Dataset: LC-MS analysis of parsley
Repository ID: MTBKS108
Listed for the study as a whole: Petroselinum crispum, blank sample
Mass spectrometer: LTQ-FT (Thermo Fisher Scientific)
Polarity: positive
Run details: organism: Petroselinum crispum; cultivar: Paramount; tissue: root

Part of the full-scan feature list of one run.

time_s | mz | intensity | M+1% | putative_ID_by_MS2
706 | 964.823 | 2.4e5 | - |
706 | 517.719 | 2.3e5 | - |
706 | 971.121 | 2.3e5 | - |
706 | 614.740 | 1.9e5 | - |
708 | 293.145 | 5.6e6 | 11 |
708 | 147.076 | 1.1e6 | - |
708 | 1072.513 | 6.5e5 | - |
708 | 1019.480 | 3.3e5 | - |
708 | 970.790 | 2.8e5 | - |
708 | 967.427 | 2.2e5 | - |
708 | 910.409 | 2.0e5 | - |
708 | 562.072 | 1.9e5 | - |
711 | 585.283 | 2.9e6 | 42 |
711 | 877.421 | 1.8e6 | 45 |
711 | 731.352 | 1.2e6 | 54 |
711 | 804.385 | 9.8e5 | 65 |
711 | 878.089 | 7.9e5 | 101 |
711 | 828.730 | 7.4e5 | 110 |
711 | 877.923 | 7.2e5 | 110 |
711 | 950.455 | 6.7e5 | 42 |
711 | 974.802 | 6.6e5 | 131 |
711 | 1024.131 | 6.3e5 | - |
711 | 439.214 | 5.8e5 | - |
711 | 658.317 | 5.7e5 | 62 |
711 | 1072.848 | 5.5e5 | - |
711 | 780.040 | 5.4e5 | 25 |
711 | 1169.558 | 4.5e5 | 73 |
711 | 1097.026 | 3.1e5 | - |
711 | 614.329 | 2.8e5 | - |
711 | 780.707 | 2.5e5 | - |
711 | 519.212 | 2.0e5 | - |
711 | 967.406 | 1.8e5 | - |
713 | 877.753 | 1.2e6 | - |
713 | 1023.490 | 1.0e6 | 57 |
713 | 1023.844 | 9.3e5 | - |
713 | 926.110 | 7.7e5 | 121 |
713 | 1120.867 | 3.4e5 | 168 |
713 | 512.249 | 2.6e5 | 49 |
713 | 1133.530 | 2.2e5 | - |
713 | 843.095 | 2.0e5 | - |
717 | 634.272 | 2.9e5 | - |
717 | 707.308 | 2.1e5 | - |
719 | 537.190 | 2.6e5 | - |
724 | 651.245 | 4.4e5 | - |
726 | 148.060 | 3.3e5 | - |
730 | 492.191 | 5.8e5 | 23 |
730 | 490.175 | 4.7e5 | - |
730 | 504.153 | 2.7e5 | - |
730 | 666.207 | 2.4e5 | - |
733 | 330.139 | 4.4e5 | - |
739 | 365.164 | 1.3e6 | 16 |
739 | 183.086 | 1.2e6 | 8 | C6H15O6+
745 | 652.228 | 1.5e6 | 26 |
745 | 1156.398 | 3.1e5 | 42 |
745 | 345.139 | 1.9e5 | - |
745 | 866.332 | 1.8e5 | - |
748 | 685.238 | 2.5e6 | 29 |
748 | 525.202 | 1.4e6 | 19 |
748 | 667.228 | 1.0e6 | 27 |
748 | 1026.371 | 7.6e5 | 55 |
748 | 649.218 | 4.1e5 | - |
748 | 507.191 | 2.9e5 | 25 |
748 | 487.166 | 1.9e5 | - |
751 | 543.131 | 2.0e6 | 21 |
751 | 325.113 | 1.5e6 | - |
751 | 522.202 | 1.5e6 | 22 |
751 | 1047.299 | 1.2e6 | 42 |
751 | 505.176 | 3.6e5 | - |
751 | 343.123 | 3.0e5 | - |
751 | 864.318 | 2.4e5 | 31 |
753 | 651.245 | 6.7e5 | - |
753 | 885.247 | 3.1e5 | 32 |
753 | 441.100 | 1.8e5 | - |
757 | 887.261 | 3.0e5 | 33 |
757 | 1189.432 | 1.9e5 | 52 |
760 | 383.095 | 2.6e5 | - |
769 | 618.234 | 6.1e5 | 25 |
769 | 489.193 | 3.3e5 | - |
769 | 1065.309 | 2.7e5 | - |
769 | 432.207 | 2.0e5 | - |
771 | 276.119 | 6.0e5 | 12 |
774 | 286.092 | 1.4e6 | 14 |
774 | 685.238 | 9.2e5 | 26 |
774 | 1027.355 | 6.0e5 | 39 |
774 | 847.292 | 3.7e5 | 35 |
774 | 1369.474 | 2.4e5 | 69 |
774 | 1198.412 | 2.2e5 | 101 |
774 | 1117.387 | 1.9e5 | 83 |
777 | 325.112 | 4.0e6 | 13 |
777 | 360.149 | 1.4e6 | - |
777 | 289.091 | 2.1e5 | 21 |
780 | 343.123 | 8.0e5 | 14 |
780 | 523.184 | 2.8e5 | 23 |
780 | 1189.410 | 2.2e5 | 55 |
780 | 361.142 | 2.0e5 | - |
782 | 649.217 | 1.3e6 | 31 |
782 | 487.165 | 8.4e5 | 20 |
782 | 505.175 | 5.9e5 | - |
782 | 811.270 | 2.4e5 | - |
785 | 381.079 | 1.7e6 | 13 |
785 | 388.181 | 6.2e5 | 15 |
785 | 458.186 | 4.9e5 | 16 |
785 | 667.228 | 4.7e5 | - |
788 | 490.173 | 2.1e5 | - |
791 | 705.184 | 2.0e5 | 29 |
797 | 543.132 | 6.5e5 | 20 |
797 | 522.202 | 5.1e5 | - |
797 | 489.193 | 2.6e5 | - |
801 | 864.318 | 2.1e5 | 44 |
809 | 702.265 | 8.7e5 | 31 |
809 | 723.194 | 8.4e5 | 29 |
809 | 1044.382 | 4.1e5 | 45 |
809 | 1065.311 | 2.8e5 | 40 |
809 | 783.215 | 2.0e5 | 26 |
819 | 263.016 | 2.8e5 | 8 |
830 | 543.132 | 5.2e5 | 19 |
830 | 522.202 | 4.8e5 | - |
830 | 256.081 | 3.7e5 | - |
830 | 885.246 | 2.1e5 | 36 |
834 | 607.207 | 4.7e5 | - |
834 | 638.213 | 2.8e5 | - |
837 | 263.087 | 1.6e6 | - |
837 | 310.086 | 1.2e6 | - |
837 | 502.212 | 1.2e6 | - |
837 | 332.133 | 9.6e5 | 18 |
837 | 326.144 | 7.4e5 | - |
837 | 617.150 | 4.0e5 | - |
837 | 546.202 | 3.5e5 | - |
837 | 460.202 | 3.4e5 | 15 |
837 | 309.079 | 3.0e5 | 23 |
841 | 339.092 | 2.9e5 | - |
841 | 256.129 | 2.3e5 | - |
841 | 402.160 | 1.9e5 | - |
854 | 585.105 | 2.8e5 | 22 |
854 | 564.176 | 2.4e5 | 26 |
863 | 201.003 | 1.8e5 | - |
877 | 381.079 | 4.3e5 | - |
877 | 494.169 | 2.6e5 | 16 |
881 | 360.149 | 7.1e5 | 14 |
900 | 423.017 | 2.4e5 | 12 |
904 | 230.990 | 2.9e5 | - |
904 | 210.061 | 2.9e5 | 9 |
904 | 438.980 | 2.3e5 | 17 |
912 | 647.074 | 2.9e5 | 25 |
1099 | 522.217 | 4.9e5 | 26 |
1220 | 310.086 | 6.4e5 | - |
1220 | 263.087 | 3.1e5 | - |
1220 | 621.186 | 2.0e5 | - |
1220 | 492.191 | 1.9e5 | - |
1224 | 210.061 | 2.1e5 | - |
1224 | 281.123 | 2.1e5 | - |
1224 | 324.128 | 1.9e5 | - |
1229 | 332.133 | 3.1e5 | - |
1232 | 550.197 | 2.5e5 | 28 |
1238 | 472.238 | 2.3e5 | 22 |
1286 | 470.186 | 5.4e5 | 21 |
1286 | 402.160 | 1.9e5 | 16 |
1286 | 514.176 | 1.8e5 | 22 |
1286 | 742.295 | 1.8e5 | 37 |
1291 | 338.144 | 3.6e5 | 14 |
1298 | 358.170 | 8.1e5 | 14 |
1298 | 698.306 | 5.1e5 | 34 |
1304 | 386.201 | 2.0e5 | 17 |
1416 | 472.238 | 2.9e5 | 23 |
1476 | 472.238 | 1.8e5 | 22 |
1479 | 485.096 | 5.8e5 | 19 |
1486 | 542.118 | 3.9e5 | 21 |
1501 | 379.100 | 2.2e5 | 13 |
1503 | 698.307 | 4.4e6 | 34 |
1503 | 358.170 | 2.3e6 | 14 |
1503 | 473.186 | 6.5e5 | 20 |
1503 | 386.202 | 5.0e5 | 19 |
1503 | 605.229 | 4.8e5 | 26 |
1503 | 719.237 | 3.6e5 | 29 |
1503 | 295.102 | 3.3e5 | 13 |
1503 | 703.262 | 3.1e5 | 29 |
1503 | 265.092 | 2.8e5 | 9 |
1503 | 708.240 | 2.0e5 | 60 |
1503 | 878.308 | 2.0e5 | 72 |
1503 | 1038.446 | 1.8e5 | 45 |
1503 | 341.144 | 1.7e5 | 12 |
1540 | 424.106 | 2.6e5 | - |
1560 | 485.096 | 7.8e5 | 19 |
1571 | 542.118 | 8.5e5 | 21 |
1632 | 474.181 | 2.6e5 | 23 |
1632 | 411.112 | 1.9e5 | 16 |
1665 | 372.186 | 8.7e5 | 15 |
1665 | 726.337 | 4.5e5 | 34 |
1665 | 400.217 | 1.9e5 | 17 |
1677 | 474.181 | 1.8e5 | 21 |
1695 | 372.186 | 1.2e6 | 15 |
1695 | 726.338 | 9.0e5 | 34 |
1695 | 400.217 | 2.1e5 | 18 |
1698 | 520.238 | 6.7e5 | 26 |
1718 | 322.212 | 8.1e5 | 18 |
1725 | 312.128 | 2.1e5 | - |
1732 | 460.180 | 4.4e5 | 21 |
1758 | 322.212 | 8.5e5 | 19 |
1804 | 220.118 | 2.5e5 | 9 |
1843 | 430.191 | 2.1e5 | 17 |
1868 | 474.254 | 3.3e5 | 21 |
1868 | 446.223 | 2.1e5 | 22 |
1948 | 413.141 | 2.8e5 | 18 |
2017 | 593.196 | 2.9e5 | 32 |
2022 | 205.097 | 4.8e5 | 11 |
2022 | 188.070 | 2.1e5 | 12 |
2025 | 620.208 | 4.7e5 | 30 |
2029 | 651.239 | 5.7e5 | 34 |
2029 | 416.118 | 1.7e5 | 20 |
2052 | 464.176 | 6.2e5 | 22 |
2052 | 339.092 | 1.8e5 | 14 |
2059 | 665.228 | 4.7e5 | 31 |
2059 | 682.254 | 3.3e5 | - |
2096 | 351.177 | 2.6e5 | 16 |
2099 | 667.243 | 1.8e6 | 32 |
2099 | 684.270 | 1.1e6 | 35 |
2132 | 665.228 | 3.5e5 | 32 |
2132 | 682.254 | 2.5e5 | 38 |
2138 | 398.202 | 2.2e5 | 20 |
2158 | 471.243 | 1.8e5 | 22 |
2162 | 485.222 | 8.1e5 | 24 |
2166 | 611.160 | 3.1e5 | 31 | C27H31O16+
2171 | 344.134 | 3.4e5 | 16 |
2190 | 641.171 | 6.1e5 | 32 |
2205 | 770.270 | 4.0e5 | 38 |
2205 | 753.243 | 2.6e5 | 35 |
2209 | 595.165 | 1.3e6 | 29 |
2217 | 363.191 | 2.9e5 | 21 |
2217 | 355.102 | 1.8e5 | 17 |
2235 | 768.255 | 2.2e5 | 39 |
2239 | 420.186 | 6.2e5 | 21 |
2239 | 822.339 | 2.3e5 | 42 |
2259 | 521.201 | 8.3e5 | 27 |
2259 | 556.238 | 3.8e5 | 30 |
2263 | 727.207 | 7.0e5 | 35 |
2285 | 727.169 | 3.7e5 | 33 |
2290 | 377.145 | 5.7e5 | 17 |
2292 | 522.213 | 1.9e5 | 23 |
2332 | 697.160 | 2.3e5 | 35 |
2350 | 727.171 | 2.6e5 | 32 |
2361 | 714.260 | 4.9e5 | 40 |
2364 | 679.222 | 1.9e6 | 37 |
2378 | 833.286 | 1.9e5 | 45 |
2381 | 491.191 | 2.5e6 | 28 |
2381 | 526.228 | 7.8e5 | 32 |
2402 | 457.218 | 6.7e5 | 24 |
2402 | 373.128 | 2.5e5 | 21 |
2402 | 540.207 | 2.1e5 | 26 |
2414 | 363.165 | 2.9e5 | 16 |
2424 | 813.209 | 3.2e5 | 38 |
2470 | 552.228 | 9.5e5 | 29 |
2476 | 373.112 | 9.8e5 | 18 |
2476 | 390.139 | 2.5e5 | 17 |
2491 | 498.196 | 2.8e5 | 31 |
2504 | 765.223 | 6.7e5 | 39 |
2508 | 599.196 | 7.1e5 | 29 |
2519 | 473.165 | 2.1e5 | 24 |
2522 | 609.145 | 1.1e6 | 30 |
2540 | 333.097 | 1.9e5 | 21 |
2540 | 512.176 | 1.8e5 | 31 |
2540 | 537.196 | 1.8e5 | - |
2549 | 523.181 | 2.6e5 | 26 |
2552 | 727.207 | 9.3e5 | 36 |
2571 | 503.191 | 5.5e6 | 29 |
2571 | 538.228 | 1.0e6 | 31 |
2571 | 699.279 | 5.0e5 | 43 |
2571 | 311.128 | 4.6e5 | 20 |
2571 | 341.138 | 3.7e5 | 20 |
2571 | 1058.424 | 2.7e5 | 59 |
2571 | 669.269 | 2.6e5 | - |
2571 | 323.127 | 2.1e5 | 19 |
2580 | 638.229 | 8.8e5 | 30 |
2580 | 459.149 | 2.4e5 | - |
2585 | 595.166 | 4.4e5 | 31 |
2600 | 697.197 | 1.6e6 | 33 | C23H43N2O18P2+
2608 | 815.276 | 1.2e6 | 44 |
2611 | 638.229 | 1.0e6 | 32 |
2619 | 409.149 | 1.8e5 | 21 |
2627 | 671.218 | 5.6e5 | 35 |
2629 | 769.317 | 2.2e5 | 44 |
2629 | 787.328 | 1.8e5 | 45 |
2646 | 727.206 | 2.2e5 | 34 |
2649 | 611.233 | 1.8e5 | 33 |
2675 | 511.144 | 2.2e5 | 24 | C23H18F3N8O3+
2687 | 695.145 | 3.6e5 | 33 |
2696 | 909.327 | 3.1e5 | 53 |
2696 | 433.170 | 2.2e5 | 20 |
2700 | 724.229 | 1.7e6 | 36 |
2700 | 497.114 | 6.2e5 | 20 |
2700 | 707.203 | 5.4e5 | 33 |
2700 | 479.103 | 2.4e5 | 20 |
2700 | 729.185 | 2.0e5 | 32 |
2700 | 745.160 | 1.9e5 | 35 |
2700 | 413.108 | 1.8e5 | 21 |
2700 | 515.122 | 1.8e5 | 19 |
2704 | 813.207 | 3.1e5 | 40 |
2704 | 471.150 | 2.3e5 | 20 |
2713 | 589.192 | 3.0e5 | 34 |
2716 | 563.213 | 4.3e5 | 34 |
2716 | 1145.371 | 2.0e5 | 59 |
2719 | 1132.315 | 4.5e5 | - |
2725 | 565.154 | 2.9e7 | 29 | C26H29O14+
2725 | 271.060 | 1.1e6 | 17 |
2732 | 1129.303 | 7.1e6 | 58 |
2745 | 993.288 | 1.8e5 | 52 |
2748 | 429.139 | 2.9e5 | 21 |
2760 | 1159.316 | 5.2e5 | 60 |
2763 | 595.165 | 6.8e6 | - |
2763 | 1189.326 | 1.1e6 | 57 |
2763 | 301.070 | 2.2e5 | 22 |
2789 | 595.166 | 9.4e6 | 30 |
2789 | 671.233 | 4.0e6 | 39 |
2789 | 1189.327 | 1.8e6 | 58 |
2789 | 706.271 | 7.6e5 | 39 |
2789 | 1283.406 | 5.1e5 | 63 |
2789 | 301.070 | 3.5e5 | 18 |
2789 | 653.222 | 3.0e5 | 39 |
2814 | 651.155 | 1.3e7 | 33 | C29H31O17+
2814 | 1301.308 | 9.1e5 | 63 |
2821 | 543.171 | 7.3e5 | 27 |
2825 | 555.222 | 1.9e5 | 29 |
2836 | 433.112 | 3.9e6 | 23 |
2836 | 865.218 | 9.2e5 | 44 |
2836 | 549.175 | 7.8e5 | 34 |
2836 | 567.188 | 3.3e5 | 32 |
2836 | 711.227 | 2.1e5 | 35 |
2836 | 746.265 | 2.0e5 | 40 |
2840 | 737.229 | 7.3e5 | 40 |
2840 | 1083.261 | 2.8e5 | 51 |
2844 | 900.377 | 5.7e5 | 51 |
2844 | 893.323 | 2.8e5 | 55 |
2849 | 769.318 | 8.1e5 | 41 |
2849 | 681.167 | 2.2e5 | 34 |
2870 | 651.154 | 4.1e7 | 32 |
2874 | 1301.308 | 4.4e6 | 64 |
2874 | 271.060 | 6.4e5 | 15 |
2898 | 1331.318 | 3.1e5 | 68 |
2916 | 937.276 | 2.7e5 | 45 |
2924 | 681.165 | 1.0e7 | 34 |
2924 | 1361.328 | 6.0e5 | 65 |
2924 | 301.070 | 1.7e5 | 17 |
2928 | 446.166 | 1.9e5 | - |
2932 | 693.203 | 5.3e5 | 34 |
2937 | 679.297 | 3.7e5 | 39 |
2941 | 733.109 | 3.0e5 | 35 |
2941 | 573.254 | 2.9e5 | 26 |
2946 | 526.176 | 3.1e6 | 53 |
2946 | 525.178 | 5.0e5 | 54 |
2946 | 1051.345 | 3.3e5 | 53 |
2946 | 371.636 | 1.9e5 | 51 |
2954 | 737.155 | 5.5e6 | 35 |
2959 | 607.165 | 1.8e5 | - |
2970 | 823.229 | 4.1e5 | 39 |
2970 | 629.171 | 1.9e5 | 29 |
2975 | 439.168 | 1.8e5 | 45 |
2984 | 675.265 | 7.4e5 | 37 |
2984 | 849.295 | 3.4e5 | 49 |
2990 | 609.181 | 1.2e6 | 31 |
3000 | 519.113 | 6.6e6 | 28 |
3000 | 1037.220 | 6.7e5 | 51 |
3000 | 669.217 | 5.4e5 | 34 |
3000 | 271.060 | 2.7e5 | 17 |
3018 | 707.217 | 6.4e5 | 38 |
3032 | 525.198 | 2.9e5 | - |
3039 | 659.255 | 2.2e5 | 31 |
3043 | 367.138 | 2.9e5 | 16 |
3043 | 763.244 | 2.6e5 | 36 |
3046 | 653.222 | 5.2e6 | 38 |
3046 | 688.260 | 1.0e6 | 40 |
3049 | 774.283 | 2.4e5 | 77 |
3052 | 439.168 | 1.1e6 | 43 |
3055 | 875.312 | 2.2e6 | 52 |
3055 | 549.126 | 2.9e5 | 26 |
3055 | 910.350 | 2.8e5 | 56 |
3055 | 857.301 | 2.1e5 | 47 |
3055 | 845.301 | 2.0e5 | 48 |
3065 | 655.229 | 5.0e5 | - |
3065 | 889.291 | 3.8e5 | 52 |
3069 | 460.181 | 3.2e5 | 21 |
3073 | 476.176 | 5.1e5 | 21 |
3087 | 712.301 | 1.9e5 | - |
3100 | 607.165 | 5.0e5 | 32 |
3100 | 719.218 | 4.3e5 | 38 |
3100 | 516.208 | 1.8e5 | - |
3106 | 438.159 | 1.9e5 | - |
3117 | 721.232 | 9.8e5 | 37 |
3117 | 598.270 | 2.0e5 | - |
3122 | 695.181 | 1.1e6 | 36 |
3126 | 439.167 | 5.0e5 | 39 |
3140 | 793.216 | 2.3e5 | 40 |
3151 | 709.247 | 2.8e5 | 40 |
3159 | 679.237 | 2.7e5 | 38 |
3166 | 490.191 | 4.9e5 | 28 |
3187 | 602.207 | 2.2e5 | 28 |
3191 | 744.279 | 1.1e6 | - |
3200 | 873.296 | 1.8e5 | 50 |
3218 | 171.076 | 2.1e5 | - |
3221 | 1136.581 | 1.8e6 | 62 |
3221 | 501.144 | 1.1e6 | 22 |
3221 | 1119.556 | 7.8e5 | 72 |
